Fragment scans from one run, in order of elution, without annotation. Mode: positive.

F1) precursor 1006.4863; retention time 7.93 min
        mz  abundance
---------------------
   413.275          2
   614.202          7
   615.208          4
   616.197        100
   616.277          3
   617.199         43
   618.202         12
   619.211          2

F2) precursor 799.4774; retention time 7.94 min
        mz  abundance
---------------------
   120.089          7
   136.078          7
   355.276         13
   361.202          7
   373.284         15
   374.288          6
   391.298         22
   392.300         11
   409.187        100
   409.271          9
   410.189         28
   411.266          8
   413.108          6
   413.278         86
   414.282         11
   437.211          7
   616.199         15
   617.205         10

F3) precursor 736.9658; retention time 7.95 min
        mz  abundance
---------------------
   120.085         18
   141.108         45
   169.105         59
   189.131         35
   266.134         19
   286.185        100
   287.195         17
   345.222         30
   346.195         20
   351.303         20
   387.163         20
   409.193         29
   437.210         59
   438.209         18
   529.388         54
   530.398         25
   594.871         17
   679.419         22

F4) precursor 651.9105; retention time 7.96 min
        mz  abundance
---------------------
   187.114        100
   243.146         19
   251.152         20
   268.113         25
   369.194         20
   413.275         29
   430.357         56
   431.356         30
   431.368         20
   437.212         27
   498.443         19
   543.442         50
   544.453         18
   555.172         20
   571.441         35
   614.204         99
   615.199         19
   616.196         20

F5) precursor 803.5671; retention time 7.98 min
        mz  abundance
---------------------
   158.029          2
   391.289          3
   392.255          2
   409.188          3
   410.190          6
   411.192          3
   411.262         24
   412.268          8
   413.279        100
   413.336          4
   414.283         23
   415.288          5
   431.299          4
   437.204          7
   437.288          2
   438.206          3
   491.324          2
   617.205          3

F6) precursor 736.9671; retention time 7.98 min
        mz  abundance
---------------------
   110.077         28
   120.085         36
   121.105         26
   129.106         26
   149.144         28
   156.086         22
   169.102         50
   209.147         23
   286.184        100
   287.193         22
   331.183         28
   364.327         21
   387.242         24
   437.206         74
   438.212         27
   529.391         28
   616.185         29
   733.577         26

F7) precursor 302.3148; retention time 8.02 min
        mz  abundance
---------------------
    56.946          5
    98.980          5
   102.097          5
   106.088          8
   107.090          5
   133.110          6
   151.097          5
   162.108          8
   167.114          5
   171.109          8
   215.181          5
   221.925          5
   255.183          5
   258.280          8
   269.922          5
   284.307         18
   285.307         10
   302.314        100

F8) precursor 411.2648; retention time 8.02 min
        mz  abundance
---------------------
    91.060         13
    98.988         11
   107.091         11
   117.073         13
   119.091         62
   147.083         12
   155.015         12
   171.120         12
   180.113          9
   201.170         11
   247.151         10
   265.155         11
   295.210          9
   313.218         11
   322.226         12
   394.213         11
   409.191         16
   411.264        100

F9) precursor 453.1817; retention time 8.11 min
        mz  abundance
---------------------
   133.105         21
   145.107         27
   147.122         32
   173.134         19
   174.119         16
   175.152         22
   177.167         24
   201.165         22
   205.165         32
   239.180         22
   313.225         20
   325.173         18
   413.284        100
   414.280         26
   415.301         25
   444.292         18
   451.280         19
   453.179         36

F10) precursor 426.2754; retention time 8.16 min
        mz  abundance
---------------------
    98.986         17
   105.069         16
   135.117         18
   153.068         20
   171.123         16
   179.060         16
   195.059         20
   199.116         16
   212.218         16
   231.024         16
   233.125         17
   254.256         37
   265.154         21
   285.252        100
   286.257         26
   331.229         18
   410.248         16
   411.312         18

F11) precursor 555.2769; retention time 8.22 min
        mz  abundance
---------------------
   140.074         12
   154.990          6
   166.149          6
   214.135          6
   255.230          7
   258.152          7
   261.195          6
   335.234          8
   341.174          6
   374.031          6
   395.707          6
   404.666          6
   452.224          7
   496.263         10
   511.242         17
   511.329          6
   512.257          8
   555.273        100

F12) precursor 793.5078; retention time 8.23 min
        mz  abundance
---------------------
   303.162          3
   375.260          2
   377.270          3
   379.295         20
   380.300          6
   436.162          2
   437.207        100
   438.209         30
   439.210          4
   441.175          2
   791.629          3

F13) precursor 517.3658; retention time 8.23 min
        mz  abundance
---------------------
   124.895         10
   126.128         11
   141.070         23
   142.076         11
   146.041         10
   150.143         10
   175.087         10
   211.187         10
   241.296         11
   273.132         11
   283.106         11
   323.236         13
   341.238         12
   431.356         10
   437.210         11
   515.351         15
   515.386         16
   517.365        100

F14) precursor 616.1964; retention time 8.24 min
        mz  abundance
---------------------
   159.085          1
   180.949          1
   313.152          2
   329.300          1
   484.175          1
   497.156          1
   498.163          4
   499.168          2
   511.168          2
   543.162          2
   544.164          2
   555.190          4
   556.183          2
   557.180         47
   558.181         18
   559.186          3
   614.204          8
   616.196        100

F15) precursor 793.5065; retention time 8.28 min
        mz  abundance
---------------------
   155.076          3
   375.263          2
   377.273          7
   379.292         18
   380.295          4
   435.289          3
   437.116          2
   437.206        100
   437.301          2
   438.209         27
   438.293          2
   439.220          9

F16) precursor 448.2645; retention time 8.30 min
        mz  abundance
---------------------
   105.074         31
   116.076         22
   119.085         21
   128.071         24
   129.075         20
   131.089         31
   132.016        100
   157.108         27
   159.123         28
   171.118         20
   173.138         32
   175.159         26
   177.095         33
   266.072         21
   376.209         50
   388.241         34
   402.255         51
   448.261         40

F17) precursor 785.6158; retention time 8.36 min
        mz  abundance
---------------------
   189.167          4
   195.144          2
   215.187          3
   221.162          3
   243.217          3
   247.175          3
   261.193          2
   275.208          4
   321.265          3
   339.278         11
   340.282          3
   357.290        100
   358.292         27
   359.295          3
   375.302          5
   437.202          2

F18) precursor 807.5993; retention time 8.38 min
        mz  abundance
---------------------
   357.289          8
   358.293          3
   415.295        100
   416.298         27
   417.302          4
   433.305         12
   434.309          4

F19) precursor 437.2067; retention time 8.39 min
        mz  abundance
---------------------
   109.107          5
   119.089          6
   134.111          6
   209.161          5
   250.195          6
   259.102          6
   297.167          5
   321.178         14
   333.247         17
   334.259          9
   339.278          5
   357.250         16
   357.295         12
   358.286          5
   375.261         22
   411.204          5
   435.283        100
   437.207         69

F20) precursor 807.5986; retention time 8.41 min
        mz  abundance
---------------------
   357.290          8
   358.292          3
   413.277          7
   414.281          2
   415.294        100
   416.298         25
   417.300          6
   433.305         10
   434.308          3

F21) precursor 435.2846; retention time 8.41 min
        mz  abundance
---------------------
   119.090          7
   161.139          4
   203.146          4
   303.130          6
   321.172          5
   333.250         12
   357.253         12
   357.290         15
   358.292          9
   375.260          5
   395.238          6
   396.244          4
   413.249          6
   414.250          4
   415.286          4
   431.259         15
   432.262          7
   435.284        100

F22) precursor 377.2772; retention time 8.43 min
        mz  abundance
---------------------
   105.074         25
   107.089         41
   119.089         27
   121.105         38
   133.105         40
   135.121         64
   147.121         53
   149.136         39
   159.123         25
   161.137         46
   175.153         32
   189.169         31
   195.146         25
   215.185         41
   275.208         29
   321.267         25
   357.288        100
   377.278         38

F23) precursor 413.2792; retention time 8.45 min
        mz  abundance
---------------------
    91.058          4
   105.074          4
   107.089         14
   117.074          4
   119.090        100
   120.094         11
   121.104          4
   133.068          8
   135.084         24
   145.106          4
   147.122          4
   149.138          3
   175.155          3
   215.182          5
   355.273          5
   357.284          8
   358.291          4
   413.277         36

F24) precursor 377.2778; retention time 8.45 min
        mz  abundance
---------------------
    95.089         41
   105.074         41
   107.090         27
   109.105         35
   119.088         33
   121.105         43
   133.106         32
   135.122         75
   147.122         81
   149.137         34
   161.136         72
   175.153         46
   189.171         35
   215.186         54
   321.265         34
   357.288        100
   358.290         32
   377.278         47

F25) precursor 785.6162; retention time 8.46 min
        mz  abundance
---------------------
   149.138          2
   175.154          3
   195.144          4
   215.186          4
   221.160          4
   243.219          3
   247.177          3
   275.207          3
   321.266          3
   339.278         10
   340.280          3
   355.272          8
   356.274          3
   357.290        100
   358.293         26
   359.296          5
   373.285          4
   375.300          5

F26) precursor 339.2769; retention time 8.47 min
        mz  abundance
---------------------
    91.057         13
   122.039         15
   135.082         14
   137.064        100
   149.144         13
   151.114         13
   152.955         12
   177.095         16
   177.133         13
   178.096         18
   189.099         15
   203.037         14
   209.135         12
   237.047         13
   329.232         13
   335.173         14
   337.248         24
   339.275         20

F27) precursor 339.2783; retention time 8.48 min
        mz  abundance
---------------------
    93.079         11
   109.074         11
   137.065        100
   138.063         13
   139.071         10
   147.120         11
   157.107         10
   159.118         10
   163.083         11
   173.136         15
   177.037         11
   177.096         17
   177.121         10
   213.168         15
   230.118         10
   267.218         12
   294.067         10
   321.268         27

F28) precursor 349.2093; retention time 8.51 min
        mz  abundance
---------------------
   125.068          6
   137.064          6
   139.050          7
   160.129          6
   171.075          7
   179.015          6
   203.085          6
   214.103          8
   231.108          6
   235.102          6
   242.771          7
   245.193          6
   263.200          6
   265.152          6
   271.082          7
   277.085          6
   347.210          6
   349.209        100

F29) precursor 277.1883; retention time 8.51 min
        mz  abundance
---------------------
   105.075          5
   107.090         14
   109.102          5
   111.050          6
   119.091          4
   122.039         14
   135.086          6
   137.064        100
   138.068         10
   139.067          7
   149.028          5
   153.068          4
   175.119          7
   189.133          5
   207.013          4
   211.113          4
   216.126          4
   225.136          6

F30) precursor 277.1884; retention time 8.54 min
        mz  abundance
---------------------
    94.044          3
   107.089          3
   109.069          4
   119.087          3
   122.041         10
   123.043          5
   131.086          3
   137.064        100
   138.069         15
   139.070          4
   139.086          2
   149.104          4
   151.082          3
   157.106          3
   159.085          2
   161.101          4
   214.143          3
   219.073          2

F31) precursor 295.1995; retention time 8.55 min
        mz  abundance
---------------------
   106.075          9
   109.069         28
   115.968         12
   123.128          8
   125.059          9
   137.065        100
   137.110         12
   138.068         18
   147.082         16
   158.043          9
   159.124         12
   191.117          8
   191.143          8
   211.103          9
   216.136          8
   247.129         16
   265.140         13
   278.191          9

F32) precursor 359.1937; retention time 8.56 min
        mz  abundance
---------------------
    95.090         43
   107.089         50
   109.105         47
   119.089         54
   121.107         52
   133.106         73
   135.122         60
   147.121        100
   149.137         69
   159.121         55
   161.137         66
   175.154         39
   201.169         41
   211.152         45
   215.186         65
   261.194         39
   357.290         67
   359.194         55

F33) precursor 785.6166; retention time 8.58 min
        mz  abundance
---------------------
   161.138          8
   181.129          9
   189.172          9
   203.191          6
   215.186          8
   243.219          9
   247.174          6
   339.287         10
   341.287          7
   355.271         15
   356.270          9
   357.289        100
   358.291         36
   373.244          8
   375.238          7
   375.311          8
   435.292         13
   437.205         11

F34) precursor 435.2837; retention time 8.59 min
        mz  abundance
---------------------
   117.075          4
   133.105          6
   135.122          4
   136.090          5
   145.109          7
   147.119          4
   159.128          4
   161.137          6
   217.129          4
   255.222          4
   295.163         13
   321.178          5
   333.250         18
   357.248          9
   359.178          4
   375.259         14
   376.264          6
   435.284        100

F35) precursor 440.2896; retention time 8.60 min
        mz  abundance
---------------------
   155.017         12
   187.156         18
   201.168         13
   205.121         10
   211.111         17
   211.144         13
   248.130         17
   251.047         11
   268.272         15
   287.133         11
   299.266        100
   300.267         23
   303.130         12
   399.150         13
   437.207         22
   437.287         11
   438.213         14
   438.263         16

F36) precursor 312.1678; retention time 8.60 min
        mz  abundance
---------------------
   112.078         12
   115.059         14
   131.056         16
   133.102         12
   138.098         15
   140.865         11
   141.074         58
   142.077         27
   169.070        100
   197.064         25
   198.075         12
   199.080         26
   227.075         56
   228.080         12
   247.125         13
   247.220         12
   257.121         12
   295.182         12

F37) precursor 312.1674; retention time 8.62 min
        mz  abundance
---------------------
   103.058         18
   109.112          9
   115.057         12
   131.051         15
   137.062         10
   141.074         72
   145.083         10
   169.069        100
   170.072         15
   175.011          9
   197.065         30
   199.078         16
   207.044         10
   212.109         10
   227.075         32
   229.117         11
   234.066         10
   277.223         10

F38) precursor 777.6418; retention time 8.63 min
        mz  abundance
---------------------
   109.071         13
   299.297         19
   304.180         14
   338.697         13
   349.203         17
   359.190         21
   387.262         21
   395.306         14
   421.243         14
   423.233         15
   437.203        100
   438.205         89
   439.218         17
   439.422         14
   440.294         15
   616.233         13
   775.619         15
   777.642         99

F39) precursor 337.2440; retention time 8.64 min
        mz  abundance
---------------------
   113.062         11
   119.090         10
   129.078         12
   137.064        100
   138.067         20
   149.138         10
   161.136          9
   175.040          9
   177.058          9
   177.095         11
   180.104          9
   187.152          9
   195.078          9
   247.128         15
   252.107         10
   259.178         12
   265.143         16
   303.248          9

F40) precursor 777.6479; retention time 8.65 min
        mz  abundance
---------------------
   134.106         14
   207.150         14
   275.185         15
   297.211         16
   299.160         20
   323.200         16
   355.255         15
   357.298         21
   360.195         21
   372.150         15
   387.225         23
   413.288         14
   437.202         86
   438.209         55
   439.210         28
   521.795         14
   775.624         48
   777.638        100

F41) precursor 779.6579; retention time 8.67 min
        mz  abundance
---------------------
   155.080         11
   302.101          9
   329.227          9
   331.189          8
   347.228         11
   357.283         18
   387.229         10
   396.241          8
   437.211         14
   438.205         10
   449.282          9
   451.216          9
   563.197          8
   566.303          8
   712.901          9
   776.631         19
   777.641         50
   779.658        100

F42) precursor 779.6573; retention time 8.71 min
        mz  abundance
---------------------
   227.133          6
   339.276          7
   357.286         10
   374.234          8
   383.189          6
   403.231         10
   435.087          6
   437.205         16
   439.215          7
   440.256          6
   450.275          6
   462.259          6
   537.324          6
   581.404          9
   607.408          6
   777.337          7
   777.642         80
   779.654        100

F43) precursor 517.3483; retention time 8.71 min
        mz  abundance
---------------------
   103.041         15
   137.136         19
   139.055         62
   165.046         14
   184.077         35
   192.976         15
   316.272         19
   319.224         15
   345.048         19
   346.779         13
   357.295         17
   363.715         19
   369.191         13
   395.230         16
   432.272         17
   449.270         27
   515.271         14
   517.352        100

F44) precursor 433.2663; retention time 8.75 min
        mz  abundance
---------------------
   107.090         20
   119.091         69
   133.069         24
   133.109         31
   134.108         20
   135.084         55
   159.120         20
   187.150         25
   282.904         21
   303.125         28
   325.158         27
   333.249         41
   374.240         25
   375.255         31
   375.279         30
   397.327         20
   431.256         28
   433.264        100

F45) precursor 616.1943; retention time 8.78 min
        mz  abundance
---------------------
   140.999          6
   142.087          6
   143.074          6
   175.150          9
   223.047          6
   252.025          6
   257.112          8
   286.082          9
   299.174          7
   319.197          6
   406.198          7
   421.757          7
   557.183         48
   557.241         13
   558.181         18
   614.192         15
   614.601          9
   616.193        100

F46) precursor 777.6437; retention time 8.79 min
        mz  abundance
---------------------
    95.086          9
   151.087          6
   187.152          6
   217.093          6
   243.133          6
   297.111          7
   330.961          6
   345.285          6
   361.242          8
   363.314          8
   437.204         14
   438.207          9
   438.264          6
   466.769          6
   559.199          8
   775.630         10
   775.790          6
   777.641        100

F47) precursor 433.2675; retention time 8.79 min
        mz  abundance
---------------------
   119.089         28
   137.139         19
   159.123         21
   162.918         10
   165.094         13
   169.061         10
   177.171         10
   185.057         11
   192.954         11
   200.997         10
   243.961         10
   301.219         10
   331.244         13
   351.196         11
   373.239         29
   375.266         11
   431.249         18
   433.270        100

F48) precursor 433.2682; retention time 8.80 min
        mz  abundance
---------------------
   107.088         26
   119.091         48
   123.120         20
   135.082         18
   137.136         25
   143.094         23
   163.153         20
   194.130         19
   236.145         22
   282.100         28
   297.073         23
   321.184         20
   331.232         28
   373.241         29
   375.256         30
   391.170         20
   431.256         36
   433.268        100

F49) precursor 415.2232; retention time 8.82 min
        mz  abundance
---------------------
   104.065         11
   105.074          9
   107.088         15
   117.072         13
   119.090        100
   120.092         16
   130.061          8
   133.069         10
   133.107         15
   135.084          9
   143.041          9
   145.066         19
   149.105          8
   237.238          9
   249.205          8
   290.122          8
   313.211         16
   413.276         10

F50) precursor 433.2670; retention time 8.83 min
        mz  abundance
---------------------
   107.089         15
   116.999         13
   119.088         28
   135.084         28
   135.123         12
   147.122         14
   150.139         20
   159.120         13
   161.135         19
   213.168         13
   253.070         12
   262.095         11
   355.224         23
   373.240         13
   375.265         19
   399.348         14
   431.250         20
   433.269        100

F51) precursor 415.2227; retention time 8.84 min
        mz  abundance
---------------------
    73.067          5
   107.089          9
   119.090        100
   120.094         19
   125.099          6
   133.072         13
   135.082         10
   145.067         11
   171.159          5
   177.092          8
   191.183          8
   198.043          6
   221.103          5
   277.213          6
   309.168          6
   319.216          6
   353.346          5
   373.239          5

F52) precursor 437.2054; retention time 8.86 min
        mz  abundance
---------------------
   109.107         13
   114.091          8
   134.994          9
   137.038          8
   159.988          8
   189.124          9
   215.154          8
   270.146          8
   280.153          7
   303.126         25
   352.255         27
   352.330          8
   355.233         11
   375.242          9
   376.275         11
   427.992          8
   435.287         10
   437.205        100

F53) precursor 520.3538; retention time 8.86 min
        mz  abundance
---------------------
   104.110         27
   119.120          9
   125.002         10
   183.117         11
   184.078        100
   185.076         12
   196.120          8
   206.209          9
   211.114          9
   256.083          9
   257.204         10
   258.118         10
   337.281         13
   502.339         11
   517.304         10
   517.349         11
   518.353         11
   520.353         22

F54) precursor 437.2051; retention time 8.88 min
        mz  abundance
---------------------
   109.106         11
   133.015          8
   145.073          7
   151.130         10
   161.135         11
   173.023          8
   175.152          8
   203.185         11
   255.156         10
   259.097         10
   290.150          8
   303.128         37
   303.195          8
   351.189          9
   408.237          9
   418.234          8
   435.280         29
   437.206        100

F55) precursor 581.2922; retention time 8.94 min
        mz  abundance
---------------------
   110.076          8
   152.115          7
   159.127          7
   160.096          8
   262.150          7
   301.218         11
   318.904          7
   339.151          7
   343.229          9
   384.202          8
   424.938          8
   519.337          9
   537.263          7
   563.266          7
   578.345         13
   579.270          9
   579.396         10
   581.293        100

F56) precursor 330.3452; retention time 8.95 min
        mz  abundance
---------------------
    57.066         13
    95.030         12
    98.867         12
   106.088         26
   107.090         17
   137.063         44
   168.150         12
   180.091         13
   203.148         18
   207.108         11
   220.106         13
   221.166         16
   231.139         12
   249.157         18
   268.098         14
   296.135         12
   312.330         31
   330.346        100

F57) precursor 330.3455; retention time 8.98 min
        mz  abundance
---------------------
   106.091         20
   123.046         12
   131.050         20
   137.003         12
   137.063         20
   161.137         11
   163.159         11
   173.075         13
   182.967         12
   183.117         11
   186.900         13
   213.142         23
   228.056         12
   241.122         12
   253.045         11
   265.140         18
   312.331         15
   330.347        100

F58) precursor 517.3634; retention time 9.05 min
        mz  abundance
---------------------
   104.110         15
   153.075         11
   177.010         11
   184.078         15
   203.181         14
   225.134         11
   267.861         11
   271.144         11
   332.156         14
   347.194         12
   349.245         13
   395.170         11
   437.221         11
   481.343         11
   514.346         16
   515.334         23
   515.387         13
   517.364        100

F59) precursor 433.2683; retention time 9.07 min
        mz  abundance
---------------------
   109.109          5
   119.089          8
   133.106          6
   137.064          7
   145.106          7
   161.103          8
   161.139          7
   167.000          6
   180.032          6
   184.128          7
   259.287          5
   321.147          7
   331.235          9
   355.231         13
   373.247         13
   415.336          8
   431.246          7
   433.268        100

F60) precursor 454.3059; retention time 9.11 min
        mz  abundance
---------------------
    95.093         12
   132.962         11
   145.104         17
   155.015         17
   155.078         11
   164.158         11
   165.094         13
   187.153         11
   189.133         14
   231.177         11
   253.232         12
   282.290         25
   283.213         15
   285.824         11
   293.187         19
   313.281        100
   314.283         23
   343.238         12

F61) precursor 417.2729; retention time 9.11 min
        mz  abundance
---------------------
   117.083         14
   119.090         17
   120.090         25
   125.026         13
   129.056         13
   133.108         14
   152.918         14
   161.134         13
   176.165         17
   181.165         14
   215.187         20
   249.159         19
   311.199         28
   315.233         35
   359.269         16
   369.207         13
   400.196         14
   417.271        100

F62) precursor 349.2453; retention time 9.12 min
        mz  abundance
---------------------
    93.909          8
    95.088          9
   119.029         10
   137.065         11
   151.080         20
   155.007          9
   167.023          8
   171.109          8
   175.000          9
   175.113          9
   179.054          8
   187.145          9
   248.967          8
   268.079         10
   275.178          8
   293.186         13
   334.256          8
   349.245        100

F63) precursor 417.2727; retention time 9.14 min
        mz  abundance
---------------------
   106.053         13
   113.066         10
   119.090         15
   135.082         21
   137.139         13
   146.110         16
   147.120         13
   149.097         13
   179.142         11
   199.155         15
   201.171         12
   311.206         14
   315.236         28
   329.206         11
   349.247         12
   371.195         11
   415.338         13
   417.274        100

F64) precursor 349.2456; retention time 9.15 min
        mz  abundance
---------------------
    70.902          6
    98.976          9
   102.005          7
   117.073          6
   140.120          7
   165.095          6
   167.105          8
   174.102          7
   175.153          6
   187.063          7
   189.007          6
   190.096          6
   219.108          6
   267.173          9
   293.185          7
   304.242          6
   311.203         11
   349.245        100

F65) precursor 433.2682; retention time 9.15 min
        mz  abundance
---------------------
    95.088          7
   109.103          6
   125.030          5
   174.137          5
   185.134          5
   187.014          5
   226.125          5
   255.225          5
   321.156          6
   331.233         18
   332.240          5
   356.247          5
   372.172          6
   373.243         12
   374.244          5
   414.186          5
   415.335          5
   433.267        100

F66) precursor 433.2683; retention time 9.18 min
        mz  abundance
---------------------
   119.087         10
   135.085         10
   178.093          9
   201.132          9
   251.121          9
   268.180          9
   325.221          9
   331.231         13
   344.188         13
   355.232         14
   371.181          8
   374.253          9
   375.258          9
   389.181         13
   404.205         11
   415.336         10
   416.339          9
   433.268        100

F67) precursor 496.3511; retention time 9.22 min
        mz  abundance
---------------------
   104.110         33
   107.091         13
   113.007          8
   125.000         15
   136.940          8
   165.099         11
   169.107          8
   173.028          9
   184.078        100
   185.082         10
   188.152          9
   209.134         11
   225.224          8
   248.176          8
   313.282         17
   314.288         11
   478.330         10
   496.347         18

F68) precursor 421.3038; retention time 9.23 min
        mz  abundance
---------------------
   107.052         10
   162.114         11
   168.080         10
   169.985         11
   187.149         14
   193.084         11
   199.000         10
   251.217         10
   255.219         12
   257.165         11
   301.157         13
   313.209         14
   327.188         10
   375.239         10
   405.245         10
   419.219         18
   419.288         44
   421.302        100

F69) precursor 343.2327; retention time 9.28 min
        mz  abundance
---------------------
    94.998         10
    97.070         10
    97.088         12
   117.074         15
   121.104         11
   138.971         11
   159.124         11
   173.124         10
   175.034         11
   205.114         10
   217.119         10
   229.083         11
   232.150         10
   239.079         12
   283.101         10
   293.148         10
   341.209         10
   343.233        100

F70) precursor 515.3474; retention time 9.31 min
        mz  abundance
---------------------
    71.997          2
   121.107          3
   145.026          2
   191.149          2
   229.162          2
   261.184          2
   301.799          2
   309.062          2
   335.267          2
   353.231          2
   366.734          2
   479.319          3
   480.337          5
   497.334         34
   497.420          2
   498.339         14
   499.348          3
   515.347        100

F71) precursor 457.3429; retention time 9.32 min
        mz  abundance
---------------------
   119.090         18
   121.107         16
   135.122         16
   137.096         17
   149.099         16
   151.112         17
   155.014         34
   159.120         16
   163.153         24
   165.094        100
   166.099         26
   177.095         19
   177.167         17
   189.173         20
   203.111         28
   205.125         26
   411.344         17
   439.353         17

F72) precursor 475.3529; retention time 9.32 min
        mz  abundance
---------------------
    95.090         12
   133.104         11
   137.098         16
   149.099         12
   149.137         10
   159.122         11
   165.096        100
   166.098         15
   175.116         10
   177.096         19
   191.109         10
   203.114         10
   205.126         33
   217.126         11
   218.131         10
   219.136         11
   439.344         13
   445.291         10

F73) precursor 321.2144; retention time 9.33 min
        mz  abundance
---------------------
    98.982          9
   103.058         23
   107.050          8
   107.085         11
   117.072         10
   122.039         35
   131.052         59
   133.105          9
   137.063        100
   138.069         17
   139.115          8
   145.069         15
   147.123          9
   163.079         30
   163.116         11
   175.060          8
   177.096         15
   303.241         11

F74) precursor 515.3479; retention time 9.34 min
        mz  abundance
---------------------
   108.087          2
   171.130          3
   173.107          3
   211.079          2
   220.869          2
   242.197          2
   403.250          3
   479.326          4
   480.328          2
   481.339          2
   496.455          3
   497.234          2
   497.336         61
   498.342         16
   499.346          5
   501.347          3
   513.386          3
   515.348        100

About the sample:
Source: Homo sapiens
Mass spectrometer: maXis
Study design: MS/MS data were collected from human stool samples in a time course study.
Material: stool
Method: maXis instrument, MS/MS
Project: Human Stool Study from Human Stool
MassIVE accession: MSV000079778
